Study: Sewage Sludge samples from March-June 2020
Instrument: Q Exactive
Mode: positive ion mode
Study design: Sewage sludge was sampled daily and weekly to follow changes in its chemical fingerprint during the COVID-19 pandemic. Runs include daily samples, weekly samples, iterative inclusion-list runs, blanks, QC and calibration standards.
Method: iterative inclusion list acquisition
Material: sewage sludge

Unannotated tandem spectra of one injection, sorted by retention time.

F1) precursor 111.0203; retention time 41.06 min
111.0208 66
106.0151 176
97.0099 1000
88.0048 509
78.9949 45

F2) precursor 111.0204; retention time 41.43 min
111.0208 50
106.0151 180
97.0099 1000
88.0047 464

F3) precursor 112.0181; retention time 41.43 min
107.0127 194
98.0076 1000
97.0099 66
89.0025 522

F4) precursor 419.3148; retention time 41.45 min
149.0232 942
92.0121 176
85.1017 533
71.0863 1000
69.9841 55
57.0708 729
56.9645 45
56.0345 49
53.0032 43

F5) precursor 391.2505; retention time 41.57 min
167.0339 72
167.0003 295
149.0231 1000
148.9902 436
130.9795 56
85.0652 41
71.0863 187
57.0708 194

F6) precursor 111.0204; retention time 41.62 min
111.0208 59
106.0151 190
97.0099 1000
88.0048 512
78.9950 42

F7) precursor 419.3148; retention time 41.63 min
319.3942 57
173.8746 65
149.0231 955
92.0103 103
85.1018 391
71.0863 1000
69.9716 61
57.0708 614

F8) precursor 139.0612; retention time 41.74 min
139.0612 717
133.9748 41
121.0286 320
116.9720 1000
115.9644 250
111.0667 60
69.0455 632
57.9357 244

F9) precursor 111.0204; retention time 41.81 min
111.0209 50
106.0151 179
97.0099 1000
88.0048 489
78.9950 44

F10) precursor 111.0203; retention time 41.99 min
106.0150 222
97.0099 1000
88.0047 443

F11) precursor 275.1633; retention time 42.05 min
275.1639 161
219.1012 1000
181.0493 348
163.0382 226
135.0438 41
57.0708 58

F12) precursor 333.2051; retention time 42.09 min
333.2048 94
277.1427 1000
259.1322 154
221.0802 662
209.0812 78
203.0699 664
175.0752 51
89.0605 73

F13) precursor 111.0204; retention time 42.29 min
111.0207 60
106.0151 177
97.0099 1000
88.0047 476
69.0706 49

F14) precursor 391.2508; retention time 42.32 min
391.2517 75
251.0461 103
170.2122 41
167.0337 73
167.0005 233
149.0231 1000
148.9902 396
130.9795 51
89.0602 93
85.1019 43
71.0863 178
57.0708 228

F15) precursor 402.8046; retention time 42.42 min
171.1377 1000
73.0291 46
57.0707 219

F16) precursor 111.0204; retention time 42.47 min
111.0208 69
106.0151 170
97.0099 1000
88.0047 512
78.9949 48

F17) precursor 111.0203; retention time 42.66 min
111.0209 55
106.0150 166
97.0099 1000
88.0047 504
69.0705 43

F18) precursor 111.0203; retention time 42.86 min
111.0208 60
106.0150 155
97.0099 1000
88.0047 505
78.9949 44

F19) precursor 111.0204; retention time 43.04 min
111.0207 60
106.0151 229
97.0099 1000
88.0048 395
78.9949 41

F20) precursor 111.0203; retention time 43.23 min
111.0209 64
106.0152 221
97.0100 1000
88.0048 381
78.9949 42

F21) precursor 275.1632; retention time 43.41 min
275.1622 196
267.9388 41
227.7416 42
219.1011 1000
181.0490 241
163.0385 222
92.0106 62
57.0706 44

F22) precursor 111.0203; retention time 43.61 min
111.0206 62
106.0151 164
97.0099 1000
88.0048 438
78.9949 49

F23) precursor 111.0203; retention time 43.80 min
111.0207 68
106.0150 169
97.0099 1000
88.0047 486
78.9949 44

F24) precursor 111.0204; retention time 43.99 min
111.0208 70
106.0150 197
97.0099 1000
88.0048 488
78.9949 61

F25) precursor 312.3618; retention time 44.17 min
312.3612 1000
169.8367 65
93.0218 60
92.0155 68
92.0104 119
67.9665 60
60.0816 113
57.0707 83

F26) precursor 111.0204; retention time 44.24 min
111.0208 87
106.0151 201
97.0099 1000
88.0048 457
78.9949 42

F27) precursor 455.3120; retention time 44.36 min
455.3108 1000
329.1740 100
318.3784 83
273.7387 78
92.0130 139

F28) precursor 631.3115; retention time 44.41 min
631.3107 1000
457.1118 56
349.3983 53
303.8419 56
285.1131 85
225.0916 258
209.1154 71
194.1273 224
170.2070 76
165.0885 62
96.9205 52
92.0116 179
83.0109 106
50.9655 51

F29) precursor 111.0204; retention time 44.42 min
111.0209 62
106.0150 260
97.0099 1000
88.0047 369

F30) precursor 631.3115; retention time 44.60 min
631.3124 1000
407.0549 40
367.1909 66
285.1126 100
240.1156 46
230.2479 36
225.0916 236
194.1279 185
179.1039 55
170.2096 50
92.0105 48
83.0110 164
82.0597 40
73.0694 40
